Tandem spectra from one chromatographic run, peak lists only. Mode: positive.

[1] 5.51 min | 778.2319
Product m/z   abundance
   778.2341         999
   621.4881         912
   762.5067         904
   692.5219         883
   719.5723         775
   184.0732         459
   371.1021         179
   373.1007         130
   762.6008         126
   447.1182         117
   357.0705         115
   355.0726          99
   743.1978          90
   505.1045          83
   299.0655          83
   704.5278          83
   372.1041          81
   431.0903          79
   445.1176          62
   429.0870          57
   356.0705          55
   430.0845          51
   577.5111          48
   301.0637          47
   361.0224          46
   446.1117          35
   359.0309          32
   297.0854          32
   223.0644          29
   337.2828          28
   360.0217          28
   637.5157          25
   743.1693          24
   647.4935          23
   504.1006          23
   619.4951          22

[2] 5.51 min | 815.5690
Product m/z   abundance
   805.5599         999
   184.0737         195
   626.5222         111
   815.5682          92
   219.1740          47
   798.5385          26
   185.0763          25
   233.1902          21

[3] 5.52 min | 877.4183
Product m/z   abundance
   854.5696         999
   805.5602         656
   184.0736         254
   626.5254         121
   815.5675         104
   219.1745          22

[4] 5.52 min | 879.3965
Product m/z   abundance
   184.0726         999
   185.0747         297
   876.7730         271
   124.9994          70
   854.5751          67
   569.3436          55
   805.5630          52
   184.8559          49
   568.3378          41
   184.9612          41
   551.3328          40
   550.3276          32
    86.0971          30
   696.5065          24

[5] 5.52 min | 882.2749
Product m/z   abundance
   879.5771         999
   184.0733         393
   185.0762          93
   697.5182          85
   186.0779          25

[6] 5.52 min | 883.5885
Product m/z   abundance
   879.5759         999
   883.5869         708
   697.5192         373
   184.0734         263
   698.5116         218
   186.0771         102
   185.0762          95
   881.5855          44
   187.0813          29
   649.5223          21

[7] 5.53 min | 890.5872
Product m/z   abundance
   613.5193         999
   882.5831         408
   879.5768         281
   883.5815         248
   890.5786         204
   873.5521         184
   698.5262          82
   880.5736          70
   697.5172          65
   878.5686          60
   327.2899          50
   184.0726          41
   881.5788          20

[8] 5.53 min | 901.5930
Product m/z   abundance
   613.5203         999
   842.4850         911
   718.4905         828
   882.5841         222
   879.5770         220
   890.5798         177
   873.5500         167
   883.5820         136
   717.4869         135
   841.4786          92
   880.5836          68
   878.5759          60
   327.2893          53
   898.6779          46
   696.5053          38
   698.5222          33

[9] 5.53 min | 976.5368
Product m/z   abundance
   901.5604         999
   916.5252         780
   976.5430         400
   718.4844         286
   842.4802         256
   857.4569         164
   733.4627          29
   902.5588          28
   717.4921          22
   613.5110          21

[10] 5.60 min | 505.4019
Product m/z   abundance
   235.1692         999
   277.2157         354
    59.0619         253
   505.4042         199
   179.1052         169
   277.1913          29
   238.1249          24

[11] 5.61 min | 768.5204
Product m/z   abundance
   613.5175         999
   768.5182         902
   361.2747         438
   310.2737          99
   327.2906          95
   235.1678          41
   184.0729          32
   583.5097          29
   277.2147          28
   203.1772          26
   553.3373          25
   505.3967          22
   408.2466          20

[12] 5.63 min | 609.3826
Product m/z   abundance
   439.2044         999
   551.3290         827
   495.2693         611
   383.1410         474
   609.3822         461
   327.0774         228
    59.0623         213
   592.4477          33

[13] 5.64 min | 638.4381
Product m/z   abundance
   621.3094         999
   551.3271         440
   439.2072         428
   609.3854         327
   495.2642         281
   383.1421         198
   509.1906         169
   327.0759         121
   565.2498         119
   453.1204          60
    88.1125          36
   279.1147          35
   223.0576          34
   335.1760          32
   271.2057          20

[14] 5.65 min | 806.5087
Product m/z   abundance
   717.5943         999
   184.0733         661
   772.5496         133
   699.5798         129
   185.0773          90
   220.1769          66
   370.1750          54
   221.1801          54
   219.1737          52
   588.3431          46
   186.0780          33
   789.5400          29
   803.9819          26

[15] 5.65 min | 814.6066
Product m/z   abundance
   806.5378         999
   756.5486         112
   184.0738          94
   717.5894          58
   673.5103          53
   625.5179          37
   629.5425          22

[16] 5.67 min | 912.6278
Product m/z   abundance
   830.5737         999
   854.5740         730
   727.5629         669
   864.5623         223
   806.5660         153
   184.0730         137
   695.5063         129
   726.5539          77
   725.5534          48

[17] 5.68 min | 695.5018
Product m/z   abundance
   695.5026         999
   219.1751         614
   203.1421         127
   580.5404          50
   131.0854          21
   143.0849          15
   145.0997          15
   161.1313          15
   133.1013          14
   117.0710          13
   129.0689          13

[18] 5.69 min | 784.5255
Product m/z   abundance
   780.5561         999
   184.0728         439
   219.1745         188

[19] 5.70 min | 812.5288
Product m/z   abundance
   792.5558         999
   812.5288         643
   671.5030         350
   184.0735         181
   627.5331         152
   780.5503          94
   784.5708          33
   385.2718          24

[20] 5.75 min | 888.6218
Product m/z   abundance
   750.5660         999
   830.5718         902
   184.0731         190
   703.5633         127

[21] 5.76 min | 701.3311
Product m/z   abundance
   184.0718         999
   184.0840         567
   550.3952         390
   684.4830         261
   618.4597         142
   124.9973         111
   120.0877         104
   119.0883          62
    59.0629          58

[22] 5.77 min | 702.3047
Product m/z   abundance
   184.0733         999
   684.4901         127
   685.5192          79
   685.4083          53
   684.4442          46
   124.9982          34
   626.4902          25
   308.2843          22
    86.0947          20

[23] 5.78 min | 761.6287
Product m/z   abundance
   703.5754         999
   184.0731         236
   725.5591         180
   761.6261         150
   666.4853          73
   542.4930          48

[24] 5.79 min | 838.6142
Product m/z   abundance
   653.5413         999
   697.5193         350
   652.5396         295
   651.5359         201
   780.5571          70
   703.5784          37

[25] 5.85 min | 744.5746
Product m/z   abundance
   730.5786         999
   184.0731         604
   728.5209         130
   651.5410          28
   185.0756          27

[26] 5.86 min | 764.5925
Product m/z   abundance
   706.5382         999
   764.5855         279
   577.5198         209
   184.0726         166
   744.5569         109
   730.5681          59
   623.4997          49
   579.5262          27
   749.5604          26

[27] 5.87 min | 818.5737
Product m/z   abundance
   806.5720         999
   818.5663         498
   184.0728         306
   647.5048          44
   219.1733          34
   788.5259          21

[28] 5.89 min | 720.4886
Product m/z   abundance
   627.5370         999
   718.5392         644
   184.0733         223
   341.3029          79
   385.2783          48

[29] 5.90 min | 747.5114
Product m/z   abundance
   729.5874         999
   184.0730         557
   747.5204         179
   359.2620         110
   388.2655          62
   605.5059          44
   361.2731          37
   711.5852          25
   605.4753          23
   386.2462          21

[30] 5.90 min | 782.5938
Product m/z   abundance
   184.0736         999
   756.5575         997
   780.0811          24

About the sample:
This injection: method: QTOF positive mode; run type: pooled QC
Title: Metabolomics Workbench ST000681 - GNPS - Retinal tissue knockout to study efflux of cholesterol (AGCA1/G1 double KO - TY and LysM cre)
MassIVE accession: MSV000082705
